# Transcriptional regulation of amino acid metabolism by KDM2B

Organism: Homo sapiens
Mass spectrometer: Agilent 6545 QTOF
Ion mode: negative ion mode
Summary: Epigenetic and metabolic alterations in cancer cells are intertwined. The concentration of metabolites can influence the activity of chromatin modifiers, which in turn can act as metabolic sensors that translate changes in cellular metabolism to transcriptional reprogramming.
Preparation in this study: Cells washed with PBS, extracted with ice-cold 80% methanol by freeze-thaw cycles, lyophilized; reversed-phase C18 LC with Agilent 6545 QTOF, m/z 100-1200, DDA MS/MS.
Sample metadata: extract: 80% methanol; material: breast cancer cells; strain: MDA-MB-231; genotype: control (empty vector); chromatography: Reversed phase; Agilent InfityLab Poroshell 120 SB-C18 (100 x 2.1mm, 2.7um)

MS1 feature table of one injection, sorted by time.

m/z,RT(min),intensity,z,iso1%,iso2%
563.9512,19.03,5.2e4,-,-,-
267.9499,19.04,6.2e4,-,-,-
524.9292,19.05,8.2e4,-,-,-
173.0442,19.06,6.7e4,-,-,-
290.4353,19.07,1.2e5,-,-,-
238.9962,19.07,6.4e4,-,-,-
102.9472,19.07,1.1e5,-,-,-
222.9838,19.10,7.8e4,-,-,-
103.9187,19.10,6.7e4,-,-,-
240.9104,19.10,5.7e4,-,-,-
567.8978,19.11,7.8e4,-,-,-
309.9462,19.12,6.4e4,2,27,-
206.0492,19.12,5.2e4,-,-,-
590.9260,19.13,3.2e5,1,17,-
292.0488,19.13,4.9e4,-,-,-
186.9329,19.13,4.8e4,-,-,-
231.9309,19.14,2.0e5,-,-,-
574.8949,19.14,9.2e4,-,-,-
223.9427,19.14,5.1e4,-,-,-
201.9313,19.15,1.5e5,-,-,-
606.9215,19.15,6.8e4,-,-,-
205.9315,19.16,2.3e5,-,-,-
162.0183,19.18,5.0e4,-,-,-
180.8986,19.18,1.8e5,-,-,-
249.9392,19.18,7.0e4,-,-,-
581.8785,19.21,7.3e4,-,-,-
251.9378,19.25,1.7e5,-,-,-
188.9322,19.29,1.0e5,-,-,-
558.8982,19.29,9.2e4,-,-,-
136.9084,19.31,8.0e4,-,-,-
103.9187,19.34,7.1e4,-,-,-
207.0289,19.35,5.7e4,-,-,-
178.9767,19.36,8.5e4,-,-,-
132.8665,19.37,1.9e5,-,-,-
134.8634,19.37,1.1e5,-,-,-
182.8956,19.37,5.6e4,-,-,-
604.9066,19.40,2.2e5,1,20,-
307.8560,19.40,5.7e4,-,-,-
211.9174,19.40,5.5e4,-,-,-
140.9846,19.43,7.3e4,-,-,-
206.9718,19.44,5.0e4,-,-,-
234.0253,19.45,1.1e5,-,-,-
620.8995,19.45,5.0e4,-,-,-
101.0228,19.46,1.3e5,-,-,-
209.0276,19.49,8.1e4,-,-,-
103.9187,19.49,8.0e4,-,-,-
184.9559,19.49,5.0e4,-,-,-
170.8320,19.52,7.7e4,-,-,-
235.0216,19.53,8.8e4,-,-,-
576.9115,19.56,1.0e5,-,-,-
168.8351,19.57,5.0e4,-,-,-
206.9718,19.62,5.1e4,-,-,-
426.0214,19.67,1.0e5,-,-,-
163.0408,19.71,1.4e5,-,-,-
241.8821,19.76,4.9e4,-,-,-
98.9543,19.81,1.5e5,-,-,-
228.8848,19.82,6.5e4,-,-,-
207.9304,19.88,3.7e5,-,-,-
169.8328,19.88,6.2e4,-,-,-
135.0093,19.88,5.8e4,-,-,-
230.8822,19.88,4.7e4,-,-,-
165.0199,19.89,2.2e5,-,-,-
229.8815,19.90,1.2e5,-,-,-
289.0579,19.91,1.5e5,-,-,-
164.0235,19.96,5.7e4,-,-,-
167.8355,20.00,5.8e4,-,-,-
196.0344,20.07,5.4e4,-,-,-
176.0241,20.14,2.1e5,-,-,-
185.8741,20.21,6.3e4,-,-,-
567.9163,20.21,8.1e4,-,-,-
225.8968,20.30,1.1e5,-,-,-
189.9306,20.42,6.8e4,-,-,-
116.9270,20.46,6.4e4,-,-,-
135.0093,20.65,5.4e4,-,-,-
215.8676,20.66,9.1e4,-,-,-
217.8646,20.66,5.8e4,-,-,-
174.0079,20.70,7.7e4,-,-,-
219.9304,20.73,6.0e4,-,-,-
103.0386,20.83,5.3e4,-,-,-
102.9472,20.87,5.9e4,-,-,-
174.0444,20.90,8.6e4,-,-,-
163.0044,21.12,5.8e4,-,-,-
103.0385,21.35,5.7e4,-,-,-
205.0514,21.39,5.9e4,-,-,-
163.0044,21.39,5.7e4,-,-,-
174.0444,21.41,8.1e4,-,-,-
163.0410,21.46,6.6e4,-,-,-
205.0126,21.50,5.1e4,-,-,-
163.0043,21.69,6.2e4,-,-,-
174.0444,21.92,8.6e4,-,-,-
174.0444,22.13,8.5e4,-,-,-
174.0079,22.24,7.5e4,-,-,-
174.0444,22.39,7.7e4,-,-,-
163.0044,22.41,6.4e4,-,-,-
174.0444,22.50,7.2e4,-,-,-
174.0444,22.64,7.5e4,-,-,-
163.0043,22.65,5.9e4,-,-,-
174.0079,22.70,7.1e4,-,-,-
174.0444,22.75,7.7e4,-,-,-
162.9849,22.96,6.4e4,-,-,-
163.0044,23.00,6.1e4,-,-,-
174.0444,23.05,8.5e4,-,-,-
174.0079,23.10,7.1e4,-,-,-
162.9849,23.12,5.9e4,-,-,-
174.0444,23.19,7.8e4,-,-,-
174.0079,23.45,7.4e4,-,-,-
174.0444,23.62,8.3e4,-,-,-
162.9848,23.99,7.5e4,-,-,-
174.0444,24.18,8.3e4,-,-,-
163.0044,24.22,5.9e4,-,-,-
174.0079,24.30,7.6e4,-,-,-
174.0079,24.53,6.8e4,-,-,-
163.0043,24.54,6.2e4,-,-,-
174.0444,24.70,8.4e4,-,-,-
174.0444,24.87,7.5e4,-,-,-
174.0079,24.88,7.4e4,-,-,-
174.0079,25.01,6.6e4,-,-,-
174.0079,25.19,7.3e4,-,-,-
237.0032,25.28,4.8e4,-,-,-
162.9849,25.61,8.7e4,-,-,-
174.0444,25.92,8.0e4,-,-,-
174.0079,26.05,7.1e4,-,-,-
174.0079,26.28,6.8e4,-,-,-
174.0444,26.36,8.0e4,-,-,-
163.0044,26.40,6.3e4,-,-,-
174.0444,26.68,7.9e4,-,-,-
174.0079,26.70,6.7e4,-,-,-
207.9304,26.75,1.4e5,-,-,-
174.0443,26.82,8.0e4,-,-,-
174.0079,26.89,7.2e4,-,-,-
174.0444,26.98,8.4e4,-,-,-
162.9848,27.05,7.4e4,-,-,-
207.8359,27.18,1.3e5,-,-,-
174.0444,27.35,7.9e4,-,-,-
174.0079,27.46,7.4e4,-,-,-
163.0043,27.60,6.4e4,-,-,-
174.0079,27.61,6.9e4,-,-,-
207.9304,27.63,1.4e5,-,-,-
174.0444,27.77,7.2e4,-,-,-
163.0043,27.81,5.6e4,-,-,-
207.8359,27.84,1.4e5,-,-,-
162.9848,27.84,6.7e4,-,-,-
174.0444,27.87,7.1e4,-,-,-
207.8359,28.07,1.4e5,-,-,-
163.0043,28.10,6.2e4,-,-,-
207.8359,28.41,1.3e5,-,-,-
207.9304,28.54,1.3e5,-,-,-
163.0043,28.60,5.9e4,-,-,-
174.0079,28.64,7.4e4,-,-,-
174.0444,28.67,8.3e4,-,-,-
207.8359,28.79,1.3e5,-,-,-
174.0079,28.79,6.9e4,-,-,-
207.9304,28.84,1.3e5,-,-,-
174.0444,28.87,7.9e4,-,-,-
207.9304,28.92,1.2e5,-,-,-
207.8359,29.01,1.4e5,-,-,-
174.0079,29.09,6.6e4,-,-,-
207.9304,29.15,1.2e5,-,-,-
207.8358,29.19,1.3e5,-,-,-
174.0079,29.23,6.9e4,-,-,-
207.8359,29.40,1.4e5,-,-,-
207.9304,29.56,1.2e5,-,-,-
207.8359,29.72,1.3e5,-,-,-
174.0079,29.73,7.1e4,-,-,-
174.0444,29.75,7.0e4,-,-,-
